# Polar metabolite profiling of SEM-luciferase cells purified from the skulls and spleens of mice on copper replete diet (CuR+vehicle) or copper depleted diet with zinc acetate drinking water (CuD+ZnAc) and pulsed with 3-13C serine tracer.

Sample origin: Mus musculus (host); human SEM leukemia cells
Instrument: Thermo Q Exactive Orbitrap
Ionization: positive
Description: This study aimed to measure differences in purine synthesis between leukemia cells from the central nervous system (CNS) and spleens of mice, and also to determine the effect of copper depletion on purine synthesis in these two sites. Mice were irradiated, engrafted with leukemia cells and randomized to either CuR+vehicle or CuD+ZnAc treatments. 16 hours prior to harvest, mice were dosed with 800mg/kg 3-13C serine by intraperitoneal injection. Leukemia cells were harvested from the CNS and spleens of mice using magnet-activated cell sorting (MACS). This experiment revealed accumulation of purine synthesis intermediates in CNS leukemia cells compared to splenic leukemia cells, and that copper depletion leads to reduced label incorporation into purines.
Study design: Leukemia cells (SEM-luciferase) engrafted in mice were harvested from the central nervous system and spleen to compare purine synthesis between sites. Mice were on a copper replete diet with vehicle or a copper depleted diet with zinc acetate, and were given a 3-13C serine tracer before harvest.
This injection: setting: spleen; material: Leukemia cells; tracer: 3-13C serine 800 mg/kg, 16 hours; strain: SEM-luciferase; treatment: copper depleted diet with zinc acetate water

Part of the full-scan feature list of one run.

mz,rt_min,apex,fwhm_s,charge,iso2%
204.085,4.72,5.3e5,58,-,-
192.137,4.72,2.4e5,54,-,-
427.141,4.72,1.6e5,22,-,-
244.148,4.72,1.5e5,84,-,-
333.286,4.72,1.3e5,69,-,-
144.138,4.72,1.1e5,33,-,-
326.994,4.72,1.0e5,9,-,-
237.906,4.72,9.5e4,13,-,-
162.075,4.74,3.3e5,17,-,-
91.106,4.74,2.0e5,23,-,-
432.255,4.74,1.6e5,24,-,-
334.099,4.74,1.5e5,62,-,-
709.457,4.74,1.5e5,61,-,-
135.101,4.74,1.4e5,46,-,-
419.091,4.74,1.4e5,75,-,-
290.231,4.74,1.2e5,58,-,-
210.110,4.74,1.1e5,105,-,-
180.145,4.74,1.1e5,37,-,-
260.069,4.74,1.1e5,25,-,-
231.093,4.76,4.6e5,25,-,-
119.083,4.76,3.5e5,16,-,-
207.016,4.76,2.1e5,32,-,-
289.062,4.76,1.8e5,21,-,-
368.406,4.76,1.6e5,57,-,-
448.337,4.76,1.3e5,15,-,-
174.127,4.76,1.2e5,8,-,-
421.313,4.76,1.2e5,64,-,-
476.277,4.76,1.2e5,47,-,-
118.090,4.78,6.3e5,20,-,-
845.411,4.78,3.7e5,73,1,-
285.048,4.78,2.1e5,12,-,-
130.061,4.78,1.6e5,44,-,-
118.094,4.78,1.5e5,14,-,-
250.982,4.78,1.3e5,50,-,-
164.006,4.78,1.2e5,10,-,-
527.401,4.78,1.2e5,28,-,-
186.095,4.78,9.5e4,17,-,-
227.172,4.78,9.1e4,9,-,-
73.076,4.80,5.3e5,12,-,-
97.076,4.80,4.0e5,6,-,-
